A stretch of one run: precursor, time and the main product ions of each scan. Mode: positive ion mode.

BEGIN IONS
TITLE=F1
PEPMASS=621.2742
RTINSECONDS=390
155.068 100
163.069 37
173.077 45
177.087 32
197.071 33
215.097 38
241.097 39
247.025 37
253.091 34
259.117 40
271.072 33
293.115 39
305.119 34
315.172 42
331.948 33
333.167 38
341.130 40
359.172 31
363.173 33
431.186 51
477.993 49
492.723 30
521.295 40
535.240 42
540.004 37
602.844 30
618.424 34
619.356 40
END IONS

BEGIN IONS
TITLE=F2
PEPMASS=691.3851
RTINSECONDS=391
163.070 26
177.087 97
178.090 10
207.097 100
208.102 15
237.108 7
239.124 14
240.126 6
253.141 19
269.134 11
283.150 58
284.153 13
315.174 10
329.192 8
345.187 21
346.186 5
359.204 56
360.206 12
361.211 4
377.212 11
551.275 4
597.318 31
598.321 7
627.334 28
629.348 7
630.348 4
659.360 35
660.357 7
END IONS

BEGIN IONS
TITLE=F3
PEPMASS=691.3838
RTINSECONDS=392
163.072 22
177.086 96
178.090 13
207.098 100
208.100 6
239.125 15
253.140 7
269.132 16
283.150 67
284.153 7
301.160 5
315.182 13
329.192 5
345.187 26
346.189 5
359.202 77
360.200 6
363.198 5
377.215 12
551.274 6
597.320 36
598.326 14
627.334 38
628.333 11
629.349 12
659.359 48
660.359 14
673.373 7
END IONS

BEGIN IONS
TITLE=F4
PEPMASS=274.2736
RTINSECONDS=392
102.089 3
105.033 4
118.051 6
123.074 3
141.070 3
165.091 3
173.132 3
174.132 3
177.085 3
183.067 3
184.083 4
191.181 3
192.111 5
195.103 3
199.130 3
202.072 3
212.235 8
213.238 4
217.046 4
221.003 3
239.092 5
239.177 3
255.158 5
255.214 12
258.264 4
272.264 5
272.310 3
274.275 100
END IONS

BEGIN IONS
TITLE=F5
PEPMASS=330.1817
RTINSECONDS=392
95.083 18
98.980 29
116.070 13
139.107 14
142.072 11
163.070 13
173.098 10
175.996 16
177.088 13
179.142 13
181.092 12
182.125 10
189.118 15
205.113 15
207.096 24
209.114 31
223.115 19
225.124 9
249.154 12
255.121 17
269.190 16
270.241 100
271.246 13
277.210 24
289.137 10
295.226 50
313.182 14
313.231 11
END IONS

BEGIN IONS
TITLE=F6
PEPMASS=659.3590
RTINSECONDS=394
87.042 8
134.086 8
166.127 8
177.088 83
178.080 11
205.121 8
207.098 100
207.140 8
208.101 8
228.269 13
239.123 28
269.132 23
283.151 60
284.148 8
312.192 8
315.178 11
319.234 10
345.186 13
359.202 23
359.239 8
360.236 9
406.164 8
475.235 8
597.321 18
627.344 15
628.333 13
657.244 11
659.364 9
END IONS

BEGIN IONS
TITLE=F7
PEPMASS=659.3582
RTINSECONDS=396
155.144 10
163.067 19
177.086 81
178.089 20
207.097 64
239.120 10
270.142 15
283.150 100
284.153 13
305.165 11
313.068 10
315.181 53
317.175 12
319.219 11
329.132 10
329.191 12
334.144 9
345.180 23
357.178 9
359.206 29
361.105 9
362.150 10
377.204 11
477.261 11
505.200 9
531.195 9
657.386 14
659.357 30
END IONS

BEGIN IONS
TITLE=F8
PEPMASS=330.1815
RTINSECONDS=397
79.021 9
98.982 100
105.032 28
134.045 9
151.077 11
152.103 9
163.071 34
174.994 21
175.070 12
176.981 9
177.081 12
185.087 8
186.170 8
189.091 12
195.062 8
207.099 10
209.111 14
223.115 10
227.130 8
238.124 30
245.119 7
252.032 8
252.991 23
256.131 8
270.240 18
295.226 9
311.935 9
313.168 8
END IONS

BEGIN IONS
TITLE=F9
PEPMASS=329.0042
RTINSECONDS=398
98.982 100
105.029 10
133.086 6
139.072 7
155.107 12
163.071 8
164.997 6
174.991 34
176.985 30
177.086 24
178.056 8
195.115 6
211.057 8
228.135 7
239.112 9
250.997 19
252.998 7
254.135 16
261.145 9
270.249 11
271.009 7
281.066 8
283.154 8
309.134 8
326.982 6
327.184 11
327.246 8
329.001 9
END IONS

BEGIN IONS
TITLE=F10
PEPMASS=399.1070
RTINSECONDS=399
93.068 13
103.049 11
105.031 12
143.082 12
159.080 16
163.068 13
167.017 11
173.061 13
177.081 12
178.093 12
181.116 19
191.086 17
201.057 11
207.067 51
210.180 11
233.105 13
256.166 11
259.090 11
277.120 13
340.158 15
345.237 12
348.116 12
355.079 30
373.092 15
381.196 15
384.247 12
397.185 41
399.106 100
END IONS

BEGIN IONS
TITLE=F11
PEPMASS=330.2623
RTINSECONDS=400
98.981 4
111.060 4
111.072 4
116.069 15
131.083 4
152.081 5
169.101 4
173.068 4
174.954 6
177.086 9
189.109 4
207.094 5
209.087 4
209.120 5
212.068 4
223.108 6
239.125 4
241.099 4
250.998 5
254.994 5
255.124 4
270.241 45
271.082 5
271.174 4
271.248 9
308.012 4
323.777 6
330.264 100
END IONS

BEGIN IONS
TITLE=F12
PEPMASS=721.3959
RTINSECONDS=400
155.143 14
163.069 17
177.088 100
178.088 22
207.098 91
208.101 13
209.112 6
228.269 9
237.075 8
239.123 15
253.140 25
269.136 13
283.151 73
284.152 13
313.157 6
315.175 16
345.184 13
359.154 7
359.202 27
377.211 6
401.177 7
597.323 7
627.335 26
657.339 16
659.350 8
689.364 16
690.374 9
718.492 13
END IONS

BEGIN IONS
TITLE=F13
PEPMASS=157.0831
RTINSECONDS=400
79.011 7
111.080 11
115.954 5
133.066 21
139.077 22
157.082 100
END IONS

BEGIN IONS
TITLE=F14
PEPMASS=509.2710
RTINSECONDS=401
163.073 96
177.061 16
177.087 100
178.085 22
179.091 28
191.107 19
207.097 82
221.137 18
223.127 16
239.125 30
253.140 35
281.151 25
283.149 81
300.257 15
306.155 15
329.187 66
359.211 23
359.250 15
372.187 16
377.212 19
399.165 15
401.189 42
402.180 16
419.214 21
445.213 21
477.243 34
495.241 28
496.259 16
END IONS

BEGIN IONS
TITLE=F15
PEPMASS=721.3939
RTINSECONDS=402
163.072 13
176.075 4
177.088 97
178.093 7
193.119 5
207.097 100
208.103 9
221.109 5
240.120 5
253.141 7
269.135 10
283.152 58
315.175 11
345.185 25
346.190 5
359.203 34
377.218 11
551.280 5
597.321 10
627.329 14
657.343 17
658.341 10
659.361 14
660.378 5
689.365 24
690.377 11
703.386 8
719.331 6
END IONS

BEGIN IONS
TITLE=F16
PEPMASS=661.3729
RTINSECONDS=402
131.091 3
171.136 4
177.086 65
178.090 8
191.103 4
207.098 100
208.047 3
208.100 9
228.262 3
237.108 3
239.119 5
253.135 8
283.151 86
284.152 8
290.958 4
301.164 6
315.176 80
316.182 5
348.137 3
351.114 5
351.174 3
359.226 4
376.149 3
396.144 3
539.201 3
633.142 3
658.367 3
659.282 4
END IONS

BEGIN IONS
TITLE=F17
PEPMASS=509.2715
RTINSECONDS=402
159.114 10
163.072 69
164.054 12
165.054 11
170.113 11
177.087 100
207.097 40
223.130 28
227.070 11
228.267 13
239.126 24
253.107 11
253.139 19
283.148 21
297.139 9
325.143 14
329.193 30
344.269 10
361.150 9
401.195 88
401.244 10
419.248 10
420.155 12
458.183 10
477.240 30
495.252 30
496.256 12
507.206 11
END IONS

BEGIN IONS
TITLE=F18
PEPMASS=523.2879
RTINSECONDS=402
120.079 11
161.099 19
163.071 81
177.087 100
178.087 25
207.098 79
224.114 11
228.274 33
236.166 12
239.121 14
283.152 59
329.195 14
359.211 11
365.247 11
371.228 15
377.130 16
385.196 12
397.189 13
415.205 24
441.249 11
445.167 12
459.230 21
476.096 11
491.263 24
493.271 15
503.158 11
509.193 11
509.251 13
END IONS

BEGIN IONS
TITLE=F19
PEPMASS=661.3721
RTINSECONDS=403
163.070 2
177.087 48
178.089 5
207.097 67
208.099 6
239.123 4
253.138 6
269.132 2
283.151 100
284.152 12
285.154 3
301.161 6
315.177 86
316.176 16
317.187 3
347.210 2
359.201 4
END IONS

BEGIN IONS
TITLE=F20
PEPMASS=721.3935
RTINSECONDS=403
163.073 22
177.086 63
178.086 10
207.098 100
208.102 16
225.108 8
239.125 12
253.141 15
269.134 9
283.150 34
284.152 9
313.161 7
315.173 15
329.197 10
345.183 20
359.201 30
377.207 5
521.265 5
551.276 9
597.322 7
627.336 18
628.312 7
657.339 12
658.355 5
659.353 16
689.373 26
690.368 6
703.385 9
END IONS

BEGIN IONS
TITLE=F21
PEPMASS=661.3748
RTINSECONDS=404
163.072 9
177.087 100
178.088 10
207.098 94
208.098 17
239.120 4
253.139 9
283.151 92
284.152 15
301.154 2
313.158 2
315.176 77
316.179 15
629.341 4
END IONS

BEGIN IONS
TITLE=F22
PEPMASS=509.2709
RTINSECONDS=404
163.073 54
164.072 18
169.156 15
177.088 100
178.090 10
207.097 82
208.099 18
223.131 16
239.123 8
253.141 35
283.150 36
284.157 13
300.145 7
315.155 7
327.195 8
329.194 41
341.189 7
359.198 24
385.199 14
401.195 84
402.179 7
429.237 7
447.229 10
475.230 8
477.247 23
478.245 8
495.253 18
495.328 14
END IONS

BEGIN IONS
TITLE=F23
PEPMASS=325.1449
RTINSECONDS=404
102.062 8
113.055 10
117.072 12
119.082 12
120.084 9
133.065 47
137.052 8
141.091 11
146.106 9
147.045 31
153.053 8
163.078 15
209.086 11
223.103 22
230.174 8
231.181 27
234.129 8
242.093 8
255.158 9
283.134 9
285.152 100
303.160 75
305.209 8
306.212 13
307.133 29
307.183 13
308.135 15
323.147 10
END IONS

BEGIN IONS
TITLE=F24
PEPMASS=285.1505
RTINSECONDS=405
91.054 9
116.064 13
118.090 14
120.054 10
126.022 12
129.069 10
133.063 13
136.082 14
141.084 9
157.096 10
162.102 13
163.145 9
165.052 12
173.123 10
182.058 9
189.053 9
207.087 9
209.133 10
215.158 9
219.058 12
230.191 9
241.118 12
247.109 14
265.184 10
266.218 17
267.190 12
268.199 9
285.147 100
END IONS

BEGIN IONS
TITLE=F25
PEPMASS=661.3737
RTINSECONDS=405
177.087 47
178.088 2
207.097 65
208.098 5
253.140 4
283.150 97
284.152 9
301.161 5
315.176 100
316.180 22
317.181 3
629.355 4
END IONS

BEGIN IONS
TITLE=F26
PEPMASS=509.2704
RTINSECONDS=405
133.063 16
133.085 5
163.071 53
164.076 6
177.086 71
178.090 9
193.120 5
207.099 46
208.102 9
223.129 8
239.124 15
242.262 5
253.137 24
283.147 36
284.158 8
296.141 5
301.158 5
329.189 17
359.210 15
371.169 6
401.194 100
402.194 11
419.209 7
447.227 5
477.206 5
477.247 30
495.252 19
495.355 6
END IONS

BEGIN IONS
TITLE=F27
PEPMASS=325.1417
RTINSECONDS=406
113.092 5
133.027 4
133.063 100
134.068 14
141.090 4
147.042 29
148.048 4
152.067 4
165.103 4
177.091 6
187.094 6
193.121 5
211.082 4
243.053 3
270.001 4
273.114 4
285.151 36
285.194 4
286.156 5
303.075 4
303.162 62
304.176 4
307.134 51
307.193 4
308.136 9
309.180 4
323.238 4
325.144 7
END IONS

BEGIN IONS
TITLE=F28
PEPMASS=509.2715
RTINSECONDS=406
75.044 11
133.061 11
163.071 75
164.072 12
171.132 9
177.086 100
192.126 14
207.099 97
208.096 13
239.120 16
251.098 10
253.135 11
283.122 16
283.151 66
284.144 13
286.279 10
329.193 17
344.150 9
359.203 11
370.176 9
401.190 78
402.195 11
403.201 10
417.736 11
419.206 13
463.157 11
477.245 50
495.261 16
END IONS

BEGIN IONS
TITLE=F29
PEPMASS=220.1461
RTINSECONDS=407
75.044 7
107.082 6
109.097 8
111.078 12
133.069 15
133.103 8
135.118 5
141.009 6
149.130 6
164.068 21
169.124 6
177.125 8
203.139 7
205.044 8
218.155 8
220.146 100
END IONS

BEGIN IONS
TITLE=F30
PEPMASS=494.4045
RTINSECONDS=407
105.066 3
143.001 2
143.108 3
161.057 2
177.088 9
192.150 2
207.102 5
217.067 2
233.150 2
237.104 3
238.255 5
253.135 2
256.264 14
300.290 10
301.294 3
344.324 10
345.337 2
373.673 3
388.346 2
394.695 2
400.175 2
418.221 2
465.266 2
474.143 2
475.164 2
475.237 3
492.204 3
494.404 100
END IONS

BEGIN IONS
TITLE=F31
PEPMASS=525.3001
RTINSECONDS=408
105.039 5
137.096 5
148.080 6
163.068 20
164.066 4
177.086 100
178.091 12
207.099 67
208.100 6
239.131 6
253.141 25
254.145 7
270.144 4
283.150 44
329.199 10
359.199 8
385.189 9
415.209 16
416.211 5
433.224 8
461.253 4
469.335 5
491.257 5
493.278 15
494.288 7
509.268 6
523.227 5
523.293 4
END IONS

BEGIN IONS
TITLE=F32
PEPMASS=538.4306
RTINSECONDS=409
155.148 2
157.083 2
163.069 4
165.086 2
169.156 6
171.136 4
177.088 6
201.101 3
207.096 4
214.095 2
256.266 7
257.267 2
258.271 2
270.000 3
292.166 2
300.291 6
339.161 3
344.314 10
345.321 4
371.227 2
373.137 2
377.132 2
388.341 4
432.364 4
461.162 2
476.398 2
495.158 2
538.432 100
END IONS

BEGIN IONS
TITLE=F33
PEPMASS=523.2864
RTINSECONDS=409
147.078 14
163.072 39
165.092 8
177.087 100
207.098 94
208.099 6
239.124 14
253.140 24
283.151 65
284.165 6
299.096 8
323.162 7
329.193 19
330.190 6
341.110 5
359.199 18
385.195 8
415.211 39
416.212 7
433.215 12
461.252 14
491.261 25
492.264 12
493.281 18
494.268 8
494.291 8
509.267 14
521.368 7
END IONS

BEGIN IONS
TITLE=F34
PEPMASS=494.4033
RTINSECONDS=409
75.041 3
112.076 3
134.091 3
147.082 3
155.145 5
163.069 5
169.052 3
177.089 15
184.129 3
207.098 16
212.232 6
215.124 3
228.262 5
238.262 3
239.126 3
256.263 15
257.268 6
283.147 11
300.291 8
340.102 4
341.116 4
344.316 9
377.125 4
383.174 5
383.204 3
417.701 4
474.305 3
494.407 100
END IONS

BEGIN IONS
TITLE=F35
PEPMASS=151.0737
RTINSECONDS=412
79.057 15
80.058 14
81.067 8
93.039 9
103.046 6
104.003 7
107.086 26
115.061 4
119.034 10
121.061 6
123.076 9
132.050 7
132.082 8
133.053 5
149.021 8
151.073 100
END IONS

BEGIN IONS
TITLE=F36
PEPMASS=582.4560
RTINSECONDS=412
114.044 2
133.084 3
163.073 3
176.978 2
177.094 3
195.097 2
220.160 3
226.179 2
251.096 3
256.262 8
271.138 2
277.174 2
283.155 2
300.290 10
316.895 2
327.170 2
349.202 2
388.344 12
389.331 3
391.157 2
432.362 5
433.371 5
477.241 2
520.431 3
535.208 2
579.254 3
579.308 2
582.457 100
END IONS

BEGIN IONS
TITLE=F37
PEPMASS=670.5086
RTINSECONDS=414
97.096 2
141.086 2
169.154 4
212.230 2
215.125 2
220.144 2
228.268 7
238.249 2
240.269 3
256.261 6
323.125 2
333.143 3
344.305 2
351.155 3
355.089 2
388.338 8
432.367 12
433.379 3
476.392 9
477.396 2
520.422 6
521.180 2
529.129 2
570.298 2
642.278 2
668.399 3
668.442 2
670.511 100
END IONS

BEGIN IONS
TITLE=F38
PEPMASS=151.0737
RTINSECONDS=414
79.051 27
95.055 13
97.991 12
107.078 6
123.043 8
124.084 6
133.064 8
145.015 8
151.073 100
END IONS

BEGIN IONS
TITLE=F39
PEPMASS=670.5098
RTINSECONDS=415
89.057 3
146.091 2
171.142 2
177.090 2
228.264 9
237.106 3
238.250 2
251.106 2
271.111 2
285.204 2
289.080 2
306.127 2
308.192 2
317.200 3
327.052 2
339.173 3
344.310 2
377.249 2
388.342 11
389.349 5
432.365 10
433.377 4
476.392 5
477.409 2
520.425 5
521.421 4
668.967 2
670.512 100
END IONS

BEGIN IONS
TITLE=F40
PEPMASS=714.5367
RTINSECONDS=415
195.090 2
212.233 2
228.270 13
238.252 3
255.189 2
256.080 2
256.262 4
264.160 3
265.128 3
266.164 2
329.121 3
337.161 2
357.071 2
357.185 3
388.339 7
389.362 4
391.142 3
413.184 2
432.366 5
433.362 4
434.353 2
476.400 6
477.399 2
520.419 3
564.451 6
602.957 2
711.426 2
714.537 100
END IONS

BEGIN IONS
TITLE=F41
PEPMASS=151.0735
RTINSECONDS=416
79.054 10
80.056 4
89.059 4
95.043 6
103.051 4
105.020 5
106.038 4
107.078 9
121.066 7
123.083 4
131.981 3
133.076 5
133.992 4
139.069 5
151.074 100
END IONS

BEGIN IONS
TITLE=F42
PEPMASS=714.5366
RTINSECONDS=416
169.138 3
169.157 10
207.098 5
209.051 3
228.268 7
239.257 2
240.264 4
273.147 2
318.115 2
343.138 3
377.162 3
383.002 3
388.336 7
402.273 4
411.201 4
417.042 3
432.364 11
476.402 12
477.366 6
477.407 7
486.252 2
520.431 4
521.442 3
564.436 3
587.311 3
598.236 3
681.304 3
714.536 100
END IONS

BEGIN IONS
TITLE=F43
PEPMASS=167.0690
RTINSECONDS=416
84.957 22
120.081 9
121.016 5
121.041 11
121.878 13
125.985 28
162.009 11
167.068 100
END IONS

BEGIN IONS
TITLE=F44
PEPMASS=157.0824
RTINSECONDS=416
74.931 11
83.083 10
95.086 11
96.885 11
97.988 13
111.077 11
112.072 11
133.061 10
133.975 11
136.040 5
139.076 9
141.022 15
142.080 8
157.084 100
END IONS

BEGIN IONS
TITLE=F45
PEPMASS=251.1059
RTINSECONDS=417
81.067 5
83.080 4
105.009 5
105.032 100
106.032 5
111.041 4
115.053 7
117.069 5
131.084 4
135.119 6
136.120 4
139.054 5
140.083 4
143.083 6
147.115 5
149.043 4
183.086 5
191.057 4
195.065 4
201.167 5
211.065 5
217.203 7
218.162 6
219.178 5
223.202 4
235.139 6
241.116 5
251.102 31
END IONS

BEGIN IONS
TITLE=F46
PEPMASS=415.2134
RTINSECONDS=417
119.047 5
119.084 100
120.082 20
133.064 6
135.078 30
163.077 8
165.085 6
201.120 7
210.162 7
220.095 8
235.108 6
237.142 7
252.135 7
282.139 6
296.155 7
297.183 7
321.270 8
335.276 6
359.124 6
373.142 5
388.340 7
389.136 9
391.146 9
397.200 6
401.219 12
412.785 11
413.264 5
413.295 9
END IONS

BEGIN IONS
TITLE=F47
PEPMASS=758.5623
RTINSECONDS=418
89.060 4
133.084 4
177.089 6
190.058 4
214.162 4
228.275 4
239.122 4
339.211 5
355.175 4
408.266 4
432.366 5
437.206 4
445.189 6
476.397 6
493.311 4
518.111 4
520.415 5
521.418 4
523.214 4
532.255 6
561.219 4
564.443 10
573.968 4
602.241 5
608.480 10
633.317 4
689.310 7
758.562 100
END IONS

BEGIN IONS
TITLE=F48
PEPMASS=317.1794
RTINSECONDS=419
89.059 46
107.080 48
133.087 80
135.114 57
150.062 89
161.981 55
165.122 57
169.079 63
183.111 84
185.060 48
189.126 46
191.169 46
197.072 100
198.100 89
204.117 61
216.083 50
224.072 52
240.118 48
242.088 46
246.044 46
251.093 50
268.255 46
269.137 61
298.157 50
298.266 79
299.139 66
299.184 73
315.196 50
END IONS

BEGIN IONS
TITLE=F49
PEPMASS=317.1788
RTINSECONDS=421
81.069 50
85.098 34
119.081 37
131.089 43
143.082 34
149.128 47
163.077 43
169.077 44
178.072 34
193.104 36
193.155 64
195.058 36
197.091 47
199.144 36
211.151 47
219.103 37
241.101 34
243.048 44
243.133 36
256.122 43
263.237 94
269.275 44
271.151 41
279.214 57
298.276 100
299.198 39
301.180 49
315.191 69
END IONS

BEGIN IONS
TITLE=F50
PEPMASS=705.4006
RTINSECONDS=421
163.071 3
177.087 82
177.117 2
178.088 10
207.098 89
208.102 8
239.123 3
253.142 5
283.151 85
284.156 12
301.163 4
315.171 2
329.193 3
359.203 100
360.205 19
361.206 4
377.214 14
378.211 5
437.192 18
438.199 2
520.200 2
597.320 2
673.374 58
674.380 15
675.382 4
END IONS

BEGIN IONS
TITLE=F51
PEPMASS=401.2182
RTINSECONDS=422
121.061 25
159.118 11
161.059 10
175.112 11
177.083 12
178.100 11
201.114 32
207.100 22
209.090 10
221.035 13
223.099 12
238.131 10
244.171 11
247.123 9
249.174 12
253.099 10
256.255 10
265.098 10
267.116 10
282.128 10
287.217 11
291.186 10
312.191 10
321.266 36
323.124 12
341.157 22
399.199 19
401.214 100
END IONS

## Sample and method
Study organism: Sediment community
Instrument: maXis
Extract: ethyl acetate
Method: maXis
Material: sediment extract
Dataset: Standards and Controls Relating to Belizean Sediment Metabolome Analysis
